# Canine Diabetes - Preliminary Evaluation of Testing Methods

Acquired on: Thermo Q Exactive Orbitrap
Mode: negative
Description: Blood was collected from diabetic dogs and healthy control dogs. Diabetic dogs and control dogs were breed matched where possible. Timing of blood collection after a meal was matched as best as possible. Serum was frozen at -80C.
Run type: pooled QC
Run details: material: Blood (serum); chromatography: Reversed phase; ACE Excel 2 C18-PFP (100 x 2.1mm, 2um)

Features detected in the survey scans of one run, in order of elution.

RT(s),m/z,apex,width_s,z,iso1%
458,513.135,5.3e4,2,1,41
458,131.036,4.4e4,66,-,-
458,215.002,4.2e4,3,-,-
458,199.007,3.8e4,2,-,-
458,187.062,3.5e4,2,-,-
458,165.019,2.6e5,2,1,9
458,252.107,2.6e5,2,1,18
458,242.078,2.3e5,1,1,19
458,503.180,1.5e5,2,1,41
458,273.083,1.1e5,2,-,-
458,412.203,8.8e4,1,-,-
458,116.050,8.8e4,2,-,-
458,191.020,8.2e4,3,-,-
458,154.974,6.8e4,117,-,-
458,658.266,4.7e4,2,-,-
458,304.079,4.6e4,2,-,-
458,664.282,4.5e4,1,1,69
458,302.089,4.4e4,2,-,-
458,210.972,4.2e4,2,-,-
458,161.046,3.9e4,57,-,-
458,263.123,3.8e4,1,-,-
458,239.060,3.8e4,1,-,-
458,228.083,3.7e4,2,-,-
458,222.097,3.5e4,2,-,-
458,659.271,3.4e4,1,-,-
458,494.144,9.0e4,2,1,48
458,117.019,8.4e4,2,-,-
458,175.062,5.3e4,15,-,-
458,94.980,5.1e4,3,-,-
458,249.088,4.4e4,1,-,-
458,500.160,4.4e4,2,1,42
458,565.150,4.2e4,2,-,-
458,154.062,4.1e4,69,-,-
458,661.265,3.5e4,1,-,-
458,493.151,3.5e4,2,-,-
459,333.040,1.1e5,2,1,35
459,261.041,8.1e4,2,-,-
459,339.057,5.5e4,3,-,-
459,326.060,4.9e4,2,-,-
459,208.935,4.7e4,2,-,-
459,404.046,1.2e5,3,-,-
459,332.048,7.5e4,3,-,-
459,92.928,7.3e4,47,-,-
459,291.079,5.8e4,3,-,-
459,331.974,3.7e4,2,-,-
459,284.096,4.9e4,2,-,-
459,320.072,4.6e4,2,-,-
460,152.979,2.0e5,153,-,-
460,232.979,3.6e4,1,-,-
462,240.928,6.0e4,28,-,-
464,163.063,4.4e4,66,-,-
467,89.024,1.3e5,236,-,-
467,136.932,3.7e4,50,-,-
468,131.071,8.3e4,4,-,-
469,92.025,1.3e5,1,-,-
470,201.077,3.3e4,8,-,-
471,92.025,1.2e5,1,-,-
471,159.066,1.4e5,7,-,-
473,230.956,7.7e4,51,-,-
473,188.933,4.3e4,51,-,-
475,137.024,3.8e4,3,-,-
477,92.974,3.9e4,1,-,-
477,92.025,1.4e5,41,-,-
478,176.952,3.6e4,51,-,-
479,359.098,5.0e4,3,-,-
479,349.070,4.5e4,3,1,20
480,75.008,7.5e4,32,-,-
480,245.093,7.6e4,2,1,17
482,92.974,3.9e4,5,-,-
483,92.974,4.2e4,17,-,-
486,231.932,4.9e4,52,-,-
486,94.925,4.9e4,68,-,-
487,215.083,1.0e5,2,1,16
487,286.089,7.1e4,2,1,18
487,203.093,4.0e4,4,-,-
488,98.024,8.9e4,13,-,-
489,154.899,5.1e4,50,-,-
490,145.087,6.4e4,15,-,-
491,234.912,3.6e4,50,-,-
494,129.976,1.3e5,44,-,-
494,186.113,8.1e4,2,1,9
494,391.032,4.9e4,2,1,18
494,399.079,3.5e4,2,1,19
494,323.044,7.5e4,2,1,14
495,229.098,1.4e5,2,1,12
495,300.105,5.4e4,2,1,19
495,170.944,8.9e4,51,-,-
495,130.966,3.3e4,51,-,-
497,300.902,3.8e4,50,-,-
497,136.910,5.3e4,51,-,-
497,310.931,1.4e5,50,-,-
498,166.924,1.9e5,51,-,-
498,320.886,5.5e4,51,-,-
499,232.914,1.1e5,50,-,-
500,247.119,9.3e4,4,1,16
500,226.928,5.2e4,51,-,-
501,93.007,8.9e4,18,-,-
501,372.901,4.9e4,50,1,6
501,316.947,4.7e4,49,-,-
502,92.975,4.2e4,12,-,-
